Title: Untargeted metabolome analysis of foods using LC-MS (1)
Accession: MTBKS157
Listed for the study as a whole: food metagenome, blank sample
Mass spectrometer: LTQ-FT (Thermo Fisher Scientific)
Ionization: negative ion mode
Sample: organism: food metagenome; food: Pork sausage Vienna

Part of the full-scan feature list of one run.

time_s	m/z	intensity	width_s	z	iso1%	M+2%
4741	481.137	5.3e3	66	-	-	-
4741	846.079	5.2e3	56	-	-	-
4741	839.173	5.2e3	61	-	-	-
4741	1127.651	5.1e3	66	-	-	-
4741	908.533	4.7e3	19	-	-	-
4741	613.696	4.2e3	64	-	-	-
4741	1125.887	4.1e3	66	-	-	-
4741	966.132	4.0e3	54	-	-	-
4741	500.287	3.8e3	23	-	-	-
4741	479.854	3.5e3	54	-	-	-
4741	564.722	3.2e3	64	-	-	-
4741	560.763	3.2e3	59	-	-	-
4741	450.507	3.1e3	66	-	-	-
4741	481.781	3.1e3	49	-	-	-
4741	480.495	3.1e3	59	-	-	-
4741	1129.420	2.9e3	50	-	-	-
4741	561.638	2.9e3	59	-	-	-
4741	840.153	2.8e3	59	-	-	-
4741	519.589	2.8e3	59	-	-	-
4741	574.211	2.6e3	17	-	-	-
4741	750.994	2.6e3	52	-	-	-
4743	747.096	7.4e3	61	-	-	-
4743	568.266	6.6e3	23	-	-	-
4743	1017.596	4.2e3	19	-	-	-
4743	841.135	4.2e3	59	-	-	-
4743	845.085	4.0e3	61	-	-	-
4743	671.970	3.9e3	56	-	-	-
4743	483.075	3.7e3	54	-	-	-
4743	814.523	3.1e3	11	-	-	-
4743	424.955	2.7e3	32	-	-	-
4743	493.124	2.7e3	26	-	-	-
4745	500.266	8.3e3	26	1	18	-
4745	1023.545	6.0e3	14	1	61	-
4745	478.285	5.4e3	9	-	-	-
4745	518.467	3.8e3	59	-	-	-
4745	630.236	3.8e3	17	1	36	-
4745	482.104	3.7e3	56	-	-	-
4745	894.553	3.7e3	14	1	48	-
4745	751.778	3.5e3	54	-	-	-
4745	1039.520	3.1e3	21	-	-	-
4748	518.090	4.3e3	94	-	-	-
4750	1343.905	3.8e3	56	-	-	-
4750	1348.942	3.7e3	56	-	-	-
4750	1015.519	3.6e3	17	-	-	-
4750	1354.018	3.4e3	50	-	-	-
4750	613.824	3.0e3	10	-	-	-
4750	690.559	3.0e3	30	-	-	-
4750	611.610	2.6e3	51	-	-	-
4753	999.546	7.2e3	21	1	58	-
4753	884.533	4.8e3	24	1	44	-
4753	625.266	3.4e3	16	-	-	-
4753	606.236	3.4e3	24	-	-	-
4753	514.375	3.0e3	38	-	-	-
4755	476.267	7.5e3	19	1	18	-
4755	478.198	3.6e3	28	-	-	-
4757	870.553	3.9e3	24	-	-	-
4760	544.266	5.2e3	24	-	-	-
4760	476.286	2.6e3	24	-	-	-
4762	975.546	5.6e3	16	1	52	-
4764	398.266	2.8e3	22	-	-	-
4766	534.237	3.0e3	24	-	-	-
4780	484.127	5.0e3	52	1	15	56
4780	520.086	4.8e3	75	1	21	-
4780	550.141	4.2e3	66	-	-	-
4780	495.127	4.1e3	51	-	-	-
4780	504.109	3.6e3	69	-	-	-
4782	536.099	4.2e3	83	-	-	-
4782	538.096	3.5e3	85	-	-	-
4791	564.331	9.3e3	40	1	29	-
4791	501.301	4.2e3	19	1	24	-
4793	586.315	1.4e4	30	1	31	-
4799	470.349	1.7e4	26	1	30	-
4802	512.299	1.4e4	34	1	28	-
4802	597.235	6.1e3	21	1	39	-
4802	281.249	3.4e3	26	1	26	-
4804	694.430	3.8e3	149	-	-	-
4804	311.223	3.0e3	29	-	-	-
4804	625.267	2.9e3	23	-	-	-
4807	452.278	2.6e3	36	-	-	-
4812	925.630	9.9e3	17	1	47	20
4814	967.581	5.1e3	22	1	50	-
4814	1085.517	4.6e3	20	-	-	-
4814	501.269	3.9e3	12	-	-	-
4814	600.203	3.6e3	34	-	-	-
4814	890.523	2.6e3	27	-	-	-
4817	500.265	8.0e3	23	1	52	-
4817	673.228	7.3e3	59	-	-	-
4817	1120.630	7.1e3	61	-	-	-
4817	1124.128	6.9e3	61	-	-	-
4817	1127.648	6.5e3	59	-	-	-
4817	894.554	6.2e3	24	1	40	-
4817	1039.519	5.8e3	20	1	64	28
4817	1122.376	5.8e3	59	-	-	-
4817	613.817	3.9e3	17	-	-	-
4817	922.514	3.7e3	20	-	-	-
4817	862.564	2.8e3	24	-	-	-
4819	1023.544	2.0e4	22	1	51	19
4819	568.266	1.1e4	24	1	21	-
4819	908.534	7.2e3	24	1	48	-
4819	563.836	6.2e3	54	-	-	-
4819	841.136	5.3e3	51	-	-	-
4819	100.057	5.1e3	22	-	-	-
4819	630.236	4.7e3	24	-	-	-
4819	1125.885	4.4e3	59	-	-	-
4819	483.074	4.4e3	51	-	-	-
4819	926.545	4.1e3	17	1	31	-
4819	1348.941	4.0e3	41	-	-	-
4819	520.465	3.8e3	41	2	35	-
4819	690.550	3.8e3	48	-	-	-
4819	1343.909	3.7e3	41	-	-	-
4819	584.240	3.1e3	24	-	-	-
4822	561.200	7.8e3	53	-	-	-
4822	558.237	5.4e3	30	1	27	-
4822	876.543	4.3e3	29	1	64	-
4824	940.523	3.3e3	22	-	-	-
4824	482.104	3.1e3	59	-	-	-
4824	750.993	2.6e3	64	-	-	-
4827	1017.593	8.7e3	19	1	54	26
4827	380.977	4.8e3	30	-	-	-
4827	979.486	2.9e3	17	-	-	-
4829	478.199	5.1e3	22	1	32	-
4831	613.809	2.9e3	17	-	-	-
4831	892.572	2.8e3	12	-	-	-
4834	999.546	5.7e3	14	1	47	-
4836	818.394	7.3e3	10	1	51	-
4836	380.977	5.2e3	17	-	-	-
4836	550.141	3.6e3	22	-	-	-
4841	476.267	1.0e4	29	-	-	-
4841	868.571	1.0e4	19	1	53	16
4841	437.291	7.5e3	19	1	28	-
4841	852.544	3.8e3	27	1	45	-
4841	902.543	2.8e3	21	-	-	-
4843	391.285	9.9e3	19	1	25	-
4843	991.519	5.4e3	22	1	48	-
4843	576.203	4.0e3	27	-	-	-
4843	476.261	3.8e3	17	-	-	-
4843	520.340	3.4e3	49	-	-	-
4843	613.823	3.4e3	41	-	-	-
4843	916.523	3.3e3	24	-	-	-
4843	561.638	2.9e3	51	-	-	-
4843	552.440	2.9e3	48	-	-	-
4843	611.611	2.7e3	56	-	-	-
4846	975.544	1.5e4	24	1	45	-
4846	544.266	7.6e3	29	1	31	-
4846	884.534	7.0e3	27	1	53	-
4846	870.554	4.8e3	24	-	-	-
4846	674.489	4.3e3	49	-	-	-
4846	994.598	4.1e3	29	-	-	-
4846	606.236	3.8e3	29	-	-	-
4846	671.972	3.4e3	56	-	-	-
4846	1037.517	3.0e3	22	1	78	-
4848	1430.849	8.5e3	17	1	73	31
4848	476.285	6.7e3	21	-	-	-
4848	983.647	4.8e3	25	1	57	-
4848	560.763	4.1e3	54	-	-	-
4848	520.716	3.9e3	59	-	-	-
4848	1354.014	3.7e3	41	-	-	-
4848	480.496	3.4e3	51	-	-	-
4848	517.350	2.9e3	57	-	-	-
4848	477.270	2.9e3	19	-	-	-
4848	953.518	2.8e3	21	-	-	-
4848	476.292	2.6e3	21	-	-	-
4848	519.714	2.6e3	41	-	-	-
4848	517.970	2.6e3	44	-	-	-
4851	954.534	2.8e3	17	-	-	-
4853	993.594	7.4e3	29	-	-	-
4853	1130.661	3.0e3	12	1	56	-
4853	434.268	2.9e3	44	-	-	-
4860	699.380	5.0e3	20	1	44	-
4860	269.212	4.7e3	23	-	-	-
4860	534.237	4.3e3	35	-	-	-
4869	562.315	2.4e4	68	1	30	-
4869	502.294	3.4e3	53	-	-	-
4869	339.236	2.6e3	35	-	-	-
4882	329.249	4.9e3	22	1	26	-
4885	538.315	1.3e4	47	1	24	-
4888	315.254	2.6e4	19	1	17	-
4888	309.207	6.5e3	19	1	21	-
4890	357.247	3.1e3	56	-	-	-
4893	578.302	5.9e3	39	-	-	-
4893	611.251	5.3e3	25	1	27	-
4893	307.264	2.7e3	28	-	-	-
4896	528.310	5.9e3	36	-	-	-
4899	391.285	1.3e4	22	1	27	-
4899	496.364	1.1e4	30	1	31	-
4899	494.124	1.1e4	19	1	15	10
4899	784.448	7.3e3	22	1	44	62
4899	550.141	5.3e3	28	1	19	74
4899	454.153	4.4e3	52	1	35	73
4899	518.088	3.6e3	36	-	-	-
4899	520.085	3.3e3	22	-	-	-
4899	506.106	2.9e3	22	-	-	-
4899	504.109	2.7e3	30	-	-	-
4901	552.367	2.6e4	142	-	-	-
4904	297.207	5.4e3	19	1	16	-
4913	553.371	7.4e3	126	1	15	-
4913	492.346	3.2e3	141	-	-	-
4929	543.258	6.5e3	47	1	22	-
4929	542.338	3.0e3	112	-	-	-
4931	247.134	1.2e4	13	1	16	-
